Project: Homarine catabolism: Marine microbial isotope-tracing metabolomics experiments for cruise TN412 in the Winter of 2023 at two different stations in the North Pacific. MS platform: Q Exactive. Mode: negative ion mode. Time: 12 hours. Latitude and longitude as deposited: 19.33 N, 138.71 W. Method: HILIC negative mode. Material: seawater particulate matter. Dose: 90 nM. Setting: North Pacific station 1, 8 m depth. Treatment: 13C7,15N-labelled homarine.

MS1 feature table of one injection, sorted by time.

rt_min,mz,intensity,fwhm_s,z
16.92,133.051,1.0e5,8,-
16.92,107.024,9.7e4,9,-
16.92,96.056,5.5e4,7,-
16.92,138.066,5.5e4,7,-
16.94,109.040,5.6e5,15,-
16.94,107.035,4.8e5,9,-
16.94,68.013,2.5e5,10,-
16.94,132.056,2.4e5,14,-
16.94,148.051,1.7e5,9,-
16.94,105.045,1.7e5,10,-
16.94,123.055,1.3e5,12,-
16.94,163.062,1.2e5,18,-
16.94,150.066,1.0e5,24,-
16.94,110.035,9.5e4,8,-
16.94,90.009,9.2e4,9,-
16.94,175.062,7.3e4,8,-
16.94,162.067,6.0e4,22,-
16.95,130.040,1.1e5,10,-
16.95,118.040,9.9e4,20,-
16.97,117.928,1.7e5,24,-
16.97,120.056,1.3e5,14,-
16.98,136.939,1.0e5,36,-
16.98,310.898,4.8e4,17,-
17.03,61.027,6.3e4,39,-
17.08,118.926,4.7e4,43,-
17.09,61.017,2.1e5,4,-
17.09,211.912,4.9e4,13,-
17.15,90.970,4.3e5,15,-
17.15,205.159,8.1e4,23,-
17.17,61.017,3.0e5,9,-
17.22,91.029,3.6e5,4,-
17.22,132.056,2.6e5,4,-
17.22,134.035,1.4e5,7,-
17.26,194.905,1.0e5,59,-
17.28,117.928,1.6e5,21,-
17.31,114.933,9.0e4,32,-
17.32,61.002,2.2e5,4,-
17.45,61.017,1.2e5,9,-
17.48,90.970,4.8e5,8,-
17.48,61.027,6.4e4,27,-
17.48,61.036,5.9e4,41,-
17.50,121.028,1.2e5,36,-
17.50,255.923,6.0e4,22,-
17.51,221.943,5.4e4,32,-
17.53,165.019,1.5e5,9,-
17.54,209.009,3.3e5,9,1
17.64,61.017,3.1e5,6,-
17.64,109.040,1.7e5,4,-
17.67,254.425,4.6e4,48,-
17.68,90.970,4.7e5,7,-
17.70,253.924,4.9e4,30,-
17.71,310.898,5.7e4,8,-
17.71,134.894,5.6e4,12,-
17.71,193.973,4.9e4,62,-
17.74,194.905,1.9e5,12,-
17.76,117.928,4.0e5,13,-
17.76,118.926,1.1e5,12,-
17.77,75.993,3.6e5,205,-
17.77,114.933,1.6e5,13,-
17.77,99.925,1.2e5,13,-
17.77,195.905,5.0e4,10,-
17.77,300.924,4.6e4,28,-
17.79,61.017,3.1e5,7,-
17.79,106.040,2.7e5,8,-
17.81,312.398,5.3e4,44,-
17.81,242.933,4.6e4,9,-
17.82,214.081,1.3e5,17,-
17.82,61.027,6.0e4,20,-
17.84,211.912,5.9e4,7,-
17.84,257.948,4.6e4,67,-
17.87,61.002,1.8e5,8,-
17.91,230.967,4.8e4,59,-
18.01,61.017,2.7e5,9,-
18.01,61.027,5.9e4,18,-
18.05,90.970,4.6e5,12,-
18.05,311.897,5.9e4,34,-
18.10,71.013,5.2e4,19,-
18.18,258.944,5.6e4,14,-
18.18,310.898,5.4e4,20,-
18.19,61.017,2.9e5,5,-
18.21,61.004,5.2e4,39,-
18.26,90.970,4.3e5,12,-
18.26,198.956,8.4e4,25,-
18.27,221.445,6.4e4,34,-
18.27,61.027,6.1e4,13,-
18.29,61.115,1.5e5,5,-
18.32,214.081,1.1e5,14,-
18.38,68.013,8.5e4,4,-
18.40,106.040,2.8e5,5,-
18.40,61.017,2.6e5,9,-
18.48,135.944,4.7e5,67,-
18.49,90.970,4.2e5,9,-
18.49,61.017,2.3e5,7,-
18.49,137.940,2.0e5,61,-
18.51,109.941,4.8e4,32,-
18.52,61.002,1.7e5,7,-
18.54,141.001,9.9e4,43,-
18.57,106.040,3.2e5,12,-
18.57,68.013,6.5e4,7,-
18.57,92.024,5.3e4,47,-
